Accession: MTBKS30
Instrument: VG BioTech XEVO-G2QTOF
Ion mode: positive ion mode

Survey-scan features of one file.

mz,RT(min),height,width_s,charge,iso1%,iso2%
276.106,1.89,1.4e2,6,-,-,-
97.029,1.89,1.4e2,7,-,-,-
152.058,1.93,4.2e2,6,-,-,-
212.055,1.93,2.5e2,4,-,-,-
287.125,1.93,2.3e2,6,-,-,-
111.019,1.93,2.2e2,7,-,-,-
110.023,1.93,1.6e2,11,-,-,-
179.074,1.93,1.5e2,6,-,-,-
230.161,1.93,1.2e2,7,-,-,-
186.077,1.94,4.4e2,5,-,-,-
299.068,1.94,3.4e2,3,-,-,-
152.056,1.94,3.3e2,5,-,-,-
200.131,1.94,2.8e2,5,-,-,-
179.084,1.94,2.4e2,4,-,-,-
326.148,1.94,1.7e2,7,-,-,-
227.092,1.94,1.3e2,3,-,-,-
143.040,1.94,1.2e2,10,-,-,-
141.959,1.95,4.2e2,15,-,-,-
267.097,1.95,2.6e2,4,-,-,-
82.066,1.95,2.2e2,7,-,-,-
476.115,1.95,1.3e2,3,-,-,-
130.967,1.96,5.7e2,9,-,-,-
151.034,1.96,2.5e2,6,-,-,-
170.080,1.96,2.2e2,4,-,-,-
128.948,1.96,1.8e2,11,-,-,-
283.170,1.96,1.6e2,5,-,-,-
325.138,1.97,6.9e2,4,1,22,-
129.056,1.97,3.3e2,4,-,-,-
139.038,1.97,3.3e2,9,-,-,-
172.097,1.97,1.6e2,5,-,-,-
183.065,1.98,2.7e2,5,-,-,-
146.167,1.98,2.6e2,2,-,-,-
422.114,1.98,2.6e2,5,-,-,-
129.051,1.98,2.2e2,9,-,-,-
467.058,1.98,2.0e2,4,-,-,-
167.056,1.98,1.9e2,4,-,-,-
111.045,1.98,1.3e2,8,-,-,-
165.054,1.99,3.0e2,5,-,-,-
411.078,1.99,2.8e2,4,-,-,-
169.975,1.99,2.7e2,8,-,-,-
426.029,1.99,2.7e2,4,-,-,-
467.049,1.99,2.4e2,4,-,-,-
411.061,1.99,2.1e2,7,-,-,-
205.069,1.99,1.6e2,5,-,-,-
302.086,2.00,6.4e2,5,-,-,-
157.049,2.00,2.3e2,5,-,-,-
202.950,2.00,2.3e2,23,-,-,-
211.059,2.00,2.0e2,5,-,-,-
181.097,2.00,1.8e2,8,-,-,-
111.041,2.00,1.6e2,8,-,-,-
140.033,2.00,1.4e2,4,-,-,-
423.118,2.00,1.4e2,4,-,-,-
144.066,2.00,1.2e2,7,-,-,-
259.073,2.01,5.1e2,6,-,-,-
352.141,2.01,4.3e2,4,-,-,-
356.100,2.01,2.8e2,5,-,-,-
302.078,2.01,1.6e2,7,-,-,-
193.071,2.02,6.1e2,11,-,-,-
204.063,2.02,3.0e2,3,-,-,-
95.049,2.02,1.4e2,5,-,-,-
320.022,2.02,1.4e2,8,-,-,-
145.049,2.04,5.1e2,5,-,-,-
605.238,2.04,4.1e2,7,-,-,-
147.064,2.04,2.4e2,5,-,-,-
119.034,2.04,2.0e2,5,-,-,-
186.953,2.04,1.9e2,8,-,-,-
356.114,2.04,1.8e2,8,-,-,-
353.130,2.04,1.8e2,9,-,-,-
335.121,2.04,1.2e2,10,-,-,-
229.106,2.08,4.8e2,5,-,-,-
127.040,2.08,4.4e2,10,-,-,-
353.137,2.08,3.8e2,7,-,-,-
582.160,2.08,3.6e2,4,-,-,-
153.050,2.08,2.7e2,7,-,-,-
101.023,2.08,2.6e2,4,-,-,-
305.081,2.08,2.2e2,7,-,-,-
85.028,2.08,1.9e2,5,-,-,-
476.130,2.08,1.9e2,9,-,-,-
304.092,2.08,1.4e2,5,-,-,-
258.096,2.09,3.5e2,7,-,-,-
233.982,2.09,3.2e2,5,-,-,-
190.142,2.09,2.6e2,5,-,-,-
310.184,2.09,1.6e2,5,-,-,-
153.140,2.09,1.3e2,7,-,-,-
166.073,2.10,2.5e2,3,-,-,-
127.036,2.10,2.5e2,9,-,-,-
225.080,2.10,2.2e2,7,-,-,-
181.087,2.10,2.1e2,7,-,-,-
336.105,2.10,1.3e2,7,-,-,-
142.121,2.11,2.1e2,5,-,-,-
153.055,2.11,5.5e2,3,-,-,-
303.080,2.11,5.0e2,3,-,-,-
200.091,2.11,2.1e2,3,-,-,-
190.050,2.12,5.8e2,3,-,-,-
271.076,2.12,4.8e2,7,-,-,-
371.138,2.12,2.9e2,2,-,-,-
171.993,2.12,2.2e2,12,-,-,-
476.122,2.12,1.9e2,9,-,-,-
308.192,2.12,1.6e2,2,-,-,-
169.050,2.12,1.5e2,11,-,-,-
154.991,2.12,1.5e2,5,-,-,-
352.235,2.13,5.4e2,3,1,24,-
88.111,2.13,5.3e2,3,-,-,-
301.154,2.13,2.3e2,4,-,-,-
202.954,2.13,2.1e2,6,-,-,-
301.140,2.13,1.7e2,4,-,-,-
182.124,2.13,1.5e2,3,-,-,-
125.060,2.13,1.5e2,3,-,-,-
113.059,2.13,1.4e2,10,-,-,-
150.072,2.13,5.0e2,6,-,-,-
180.101,2.13,2.5e2,2,-,-,-
182.078,2.13,1.6e2,2,-,-,-
197.083,2.13,1.4e2,2,-,-,-
127.572,2.14,2.2e2,2,-,-,-
182.115,2.14,1.9e2,3,-,-,-
192.100,2.14,1.8e2,10,-,-,-
153.125,2.14,1.2e2,8,-,-,-
271.072,2.15,3.5e2,7,-,-,-
128.950,2.15,2.3e2,2,-,-,-
195.068,2.15,2.1e2,4,-,-,-
209.085,2.15,1.4e2,2,-,-,-
144.100,2.15,4.6e2,2,-,-,-
380.229,2.15,3.0e2,5,-,-,-
173.073,2.15,2.2e2,6,-,-,-
259.134,2.15,1.6e2,3,-,-,-
390.141,2.15,1.4e2,2,-,-,-
113.961,2.15,1.4e2,8,-,-,-
460.228,2.15,1.2e2,4,-,-,-
149.932,2.15,1.2e2,3,-,-,-
302.069,2.16,5.0e2,4,-,-,-
202.951,2.16,1.6e2,4,-,-,-
533.223,2.16,1.5e2,5,-,-,-
158.072,2.16,1.3e2,5,-,-,-
197.043,2.16,1.3e2,5,-,-,-
281.104,2.17,1.9e2,2,-,-,-
141.056,2.17,1.3e2,4,-,-,-
676.179,2.17,1.2e2,5,-,-,-
411.076,2.17,3.4e2,4,-,-,-
371.099,2.17,2.6e2,5,-,-,-
254.103,2.17,2.3e2,1,-,-,-
313.091,2.17,2.2e2,6,-,-,-
206.117,2.17,1.4e2,6,-,-,-
409.055,2.17,1.3e2,3,-,-,-
321.098,2.18,3.2e2,6,-,-,-
181.051,2.18,3.1e2,3,-,-,-
131.068,2.18,1.6e2,6,-,-,-
212.091,2.18,1.2e2,5,-,-,-
467.050,2.18,3.8e2,3,-,-,-
458.158,2.18,3.0e2,4,-,-,-
111.019,2.18,2.1e2,7,-,-,-
157.051,2.18,1.8e2,6,-,-,-
331.077,2.18,1.7e2,5,-,-,-
474.152,2.18,1.4e2,4,-,-,-
169.980,2.18,1.3e2,4,-,-,-
129.055,2.18,1.2e2,8,-,-,-
532.218,2.21,3.4e2,5,-,-,-
182.984,2.21,2.2e2,16,-,-,-
173.080,2.21,2.0e2,5,-,-,-
184.061,2.22,2.1e2,4,-,-,-
147.066,2.22,2.0e2,2,-,-,-
158.084,2.22,1.7e2,5,-,-,-
247.129,2.22,7.0e2,4,-,-,-
371.143,2.22,5.2e2,4,-,-,-
252.139,2.22,2.9e2,5,-,-,-
400.144,2.22,2.9e2,3,-,-,-
369.100,2.22,2.8e2,3,-,-,-
84.044,2.22,2.0e2,3,-,-,-
148.062,2.22,1.4e2,6,-,-,-
327.101,2.22,1.2e2,5,-,-,-
154.084,2.22,1.2e2,5,-,-,-
190.148,2.24,2.8e2,5,-,-,-
196.563,2.24,2.7e2,2,-,-,-
202.952,2.24,2.5e2,3,-,-,-
186.953,2.24,1.8e2,5,-,-,-
258.137,2.24,1.5e2,1,-,-,-
147.045,2.24,4.5e2,5,-,-,-
191.071,2.24,3.8e2,4,-,-,-
145.048,2.24,3.6e2,6,-,-,-
373.111,2.24,2.6e2,7,1,38,-
199.062,2.24,1.8e2,9,-,-,-
316.139,2.24,1.5e2,3,-,-,-
97.027,2.24,1.4e2,9,-,-,-
382.036,2.25,6.5e2,4,-,-,-
746.166,2.25,5.9e2,3,1,47,-
151.076,2.25,5.5e2,4,-,-,-
392.192,2.25,4.6e2,5,-,-,-
297.113,2.25,4.0e2,4,-,-,-
145.052,2.25,3.1e2,3,-,-,-
369.114,2.25,2.6e2,7,-,-,-
364.160,2.25,2.5e2,4,-,-,-
141.956,2.25,2.3e2,5,-,-,-
85.027,2.25,2.2e2,5,-,-,-
401.051,2.25,1.9e2,3,-,-,-
138.052,2.25,1.8e2,4,-,-,-
527.151,2.25,1.7e2,3,-,-,-
344.134,2.25,1.4e2,8,-,-,-
527.174,2.25,1.3e2,3,-,-,-
209.092,2.26,3.2e2,5,-,-,-
245.094,2.26,2.2e2,4,-,-,-
85.029,2.26,1.4e2,3,-,-,-
121.064,2.27,5.5e2,7,-,-,-
530.187,2.27,4.4e2,2,-,-,-
147.042,2.27,3.0e2,7,-,-,-
484.213,2.27,1.5e2,4,-,-,-
195.111,2.27,1.5e2,3,-,-,-
172.099,2.27,1.3e2,2,-,-,-
138.091,2.28,6.6e2,5,-,-,-
192.066,2.28,3.2e2,5,-,-,-
168.064,2.28,3.0e2,3,-,-,-
605.235,2.28,2.8e2,5,-,-,-
145.081,2.28,2.1e2,2,-,-,-
458.210,2.28,1.6e2,5,-,-,-
514.232,2.29,1.7e2,7,-,-,-
133.027,2.29,1.3e2,6,-,-,-
828.198,2.29,1.3e2,5,-,-,-
335.133,2.29,1.1e2,7,-,-,-
182.117,2.30,5.8e2,5,-,-,-
304.137,2.30,4.0e2,5,-,-,-
128.949,2.30,2.0e2,6,-,-,-
142.086,2.30,1.7e2,6,-,-,-
188.036,2.31,5.4e2,5,-,-,-
181.086,2.31,4.5e2,6,-,-,-
183.066,2.31,3.7e2,6,-,-,-
394.165,2.31,2.9e2,5,-,-,-
135.571,2.31,2.1e2,6,-,-,-
193.095,2.31,1.8e2,7,-,-,-
179.075,2.31,1.7e2,6,-,-,-
196.066,2.31,1.6e2,7,-,-,-
365.194,2.31,1.4e2,4,-,-,-
141.957,2.34,4.8e2,4,-,-,-
399.125,2.34,3.1e2,4,-,-,-
394.183,2.34,1.9e2,7,-,-,-
193.083,2.34,1.4e2,5,-,-,-
130.048,2.34,1.3e2,10,-,-,-
155.067,2.34,1.3e2,7,-,-,-
138.057,2.34,1.2e2,5,-,-,-
337.137,2.36,2.9e2,5,-,-,-
393.109,2.36,2.3e2,5,-,-,-
154.990,2.36,1.6e2,7,-,-,-
202.945,2.36,1.2e2,6,-,-,-
227.102,2.36,6.7e2,2,-,-,-
256.157,2.36,3.2e2,6,-,-,-
449.221,2.36,2.5e2,1,-,-,-
196.100,2.37,2.1e2,2,-,-,-
256.150,2.37,1.6e2,3,-,-,-
307.134,2.37,1.4e2,5,-,-,-
169.976,2.37,1.4e2,5,-,-,-
202.051,2.37,1.4e2,5,-,-,-
171.993,2.38,2.6e2,8,-,-,-
483.203,2.38,2.5e2,3,-,-,-
359.088,2.38,2.4e2,2,-,-,-
164.073,2.38,2.2e2,1,-,-,-
252.072,2.38,1.7e2,3,-,-,-
279.105,2.38,1.5e2,4,-,-,-
142.123,2.38,1.5e2,6,-,-,-
358.122,2.38,1.3e2,4,-,-,-
331.077,2.38,3.8e2,4,-,-,-
243.043,2.38,1.5e2,4,-,-,-
208.133,2.39,1.9e2,2,-,-,-
195.068,2.39,1.5e2,2,-,-,-
345.099,2.39,1.5e2,6,-,-,-
338.186,2.39,1.4e2,3,-,-,-
384.117,2.40,4.5e2,3,-,-,-
346.034,2.40,2.4e2,2,-,-,-
200.090,2.40,1.2e2,5,-,-,-
335.108,2.40,1.2e2,6,-,-,-
168.065,2.40,1.2e2,3,-,-,-
169.049,2.40,7.1e2,2,-,-,-
145.085,2.40,1.2e2,2,-,-,-
113.059,2.40,6.1e2,3,-,-,-
306.153,2.40,4.8e2,4,-,-,-
137.022,2.40,4.4e2,4,-,-,-
344.103,2.40,2.2e2,4,-,-,-
125.059,2.40,2.1e2,4,-,-,-
347.040,2.40,1.7e2,3,-,-,-
307.161,2.40,1.4e2,3,-,-,-
331.081,2.41,4.1e2,4,-,-,-
147.046,2.41,2.7e2,7,-,-,-
153.053,2.41,1.3e2,5,-,-,-
261.177,2.42,3.1e2,2,-,-,-
186.954,2.42,3.0e2,10,-,-,-
181.048,2.42,2.2e2,5,-,-,-
181.070,2.42,1.9e2,2,-,-,-
369.989,2.42,1.8e2,4,-,-,-
157.045,2.42,1.7e2,8,-,-,-
159.962,2.42,1.4e2,6,-,-,-
386.126,2.42,1.2e2,3,-,-,-
138.054,2.42,5.4e2,2,-,-,-
177.054,2.42,5.0e2,6,-,-,-
183.063,2.42,3.2e2,6,-,-,-
201.075,2.42,2.8e2,5,-,-,-
147.043,2.42,2.7e2,4,-,-,-
533.211,2.42,2.2e2,4,-,-,-
320.180,2.42,2.1e2,3,-,-,-
339.113,2.42,1.8e2,1,-,-,-
317.099,2.43,2.7e2,6,-,-,-
369.120,2.43,2.3e2,5,-,-,-
195.062,2.43,1.6e2,3,-,-,-
307.129,2.43,1.4e2,3,-,-,-
141.958,2.45,3.9e2,7,-,-,-
676.184,2.45,2.3e2,3,-,-,-
249.125,2.45,1.6e2,7,-,-,-
148.060,2.45,1.4e2,6,-,-,-
692.156,2.46,4.9e2,5,-,-,-
676.159,2.46,3.6e2,6,-,-,-
373.112,2.46,2.5e2,4,-,-,-
707.189,2.46,2.4e2,4,-,-,-
143.067,2.46,2.2e2,5,-,-,-
158.079,2.46,2.1e2,4,-,-,-
154.989,2.46,1.3e2,8,-,-,-
112.017,2.46,1.2e2,5,-,-,-
110.019,2.49,3.6e2,21,-,-,-
274.106,2.49,2.3e2,9,-,-,-
337.096,2.49,1.9e2,6,-,-,-
131.069,2.49,1.4e2,6,-,-,-
530.190,2.50,4.7e2,1,-,-,-
171.100,2.50,3.3e2,7,-,-,-
706.170,2.50,2.4e2,5,-,-,-
151.039,2.50,2.0e2,6,-,-,-
382.057,2.50,1.7e2,3,-,-,-
691.189,2.51,6.4e2,5,-,-,-
219.048,2.51,5.0e2,4,-,-,-
341.063,2.51,2.9e2,7,-,-,-
171.103,2.51,2.1e2,6,-,-,-
212.055,2.51,2.0e2,6,-,-,-
128.948,2.51,1.5e2,5,-,-,-
674.157,2.52,5.9e2,7,-,-,-
130.966,2.52,5.4e2,11,-,-,-
341.070,2.52,2.9e2,5,-,-,-
251.133,2.52,1.8e2,3,-,-,-
390.136,2.52,1.8e2,3,-,-,-
675.170,2.52,1.6e2,10,-,-,-
199.985,2.52,1.6e2,5,-,-,-
235.059,2.52,1.5e2,4,-,-,-
170.081,2.52,1.2e2,2,-,-,-
110.022,2.52,3.0e2,4,-,-,-
111.020,2.52,2.2e2,8,-,-,-
676.170,2.52,2.0e2,6,-,-,-
241.167,2.53,2.4e2,2,-,-,-
387.198,2.53,2.3e2,3,-,-,-
344.173,2.53,1.6e2,3,-,-,-
345.168,2.53,1.2e2,4,-,-,-
449.150,2.54,3.8e2,6,-,-,-
182.982,2.54,1.8e2,5,-,-,-
194.113,2.54,1.5e2,7,-,-,-
450.145,2.54,1.4e2,3,-,-,-
339.153,2.54,1.2e2,3,-,-,-
202.952,2.54,1.8e2,3,-,-,-
295.112,2.54,1.5e2,3,-,-,-
178.052,2.54,1.4e2,6,-,-,-
127.035,2.54,1.2e2,9,-,-,-
209.152,2.55,4.6e2,4,-,-,-
281.102,2.55,4.4e2,4,-,-,-
188.033,2.55,2.7e2,4,-,-,-
547.195,2.55,1.8e2,3,-,-,-
261.133,2.55,1.4e2,4,-,-,-
689.194,2.55,1.3e2,10,-,-,-
710.212,2.56,4.8e2,7,-,-,-
692.161,2.56,3.4e2,3,-,-,-
708.189,2.56,2.5e2,3,-,-,-
235.144,2.57,4.6e2,3,-,-,-
127.040,2.57,2.0e2,3,-,-,-
711.181,2.57,1.8e2,3,-,-,-
456.244,2.57,1.6e2,3,-,-,-
321.053,2.57,1.4e2,3,-,-,-
154.088,2.57,1.3e2,7,-,-,-
418.240,2.58,4.7e2,3,-,-,-
139.038,2.58,3.7e2,2,-,-,-
202.946,2.58,2.0e2,6,-,-,-
295.057,2.58,1.2e2,6,-,-,-
527.189,2.58,1.2e2,4,-,-,-
204.031,2.59,2.8e2,3,-,-,-
449.124,2.59,2.1e2,5,-,-,-
487.119,2.59,1.4e2,4,-,-,-
306.153,2.59,6.1e2,5,-,-,-
674.146,2.59,4.0e2,3,-,-,-
135.101,2.59,3.6e2,3,-,-,-
423.188,2.59,3.4e2,5,-,-,-
474.162,2.59,2.3e2,5,-,-,-
144.102,2.59,2.1e2,2,-,-,-
518.139,2.60,3.3e2,8,-,-,-
171.101,2.60,2.1e2,4,-,-,-
169.977,2.60,1.8e2,5,-,-,-
474.175,2.60,1.4e2,5,-,-,-
334.148,2.63,2.8e2,6,-,-,-
692.208,2.63,2.4e2,4,-,-,-
261.063,2.63,2.0e2,4,-,-,-
129.056,2.63,1.6e2,9,-,-,-
169.092,2.63,1.5e2,5,-,-,-
1014.258,2.63,1.3e2,11,-,-,-
711.207,2.64,3.7e2,4,-,-,-
115.076,2.64,2.9e2,4,-,-,-
175.060,2.64,2.1e2,9,-,-,-
129.054,2.64,1.6e2,7,-,-,-
224.128,2.65,6.1e2,4,-,-,-
705.176,2.65,3.7e2,4,-,-,-
690.179,2.65,2.8e2,7,-,-,-
499.127,2.66,4.9e2,12,-,-,-
449.044,2.66,3.2e2,5,-,-,-
708.178,2.66,2.7e2,4,-,-,-
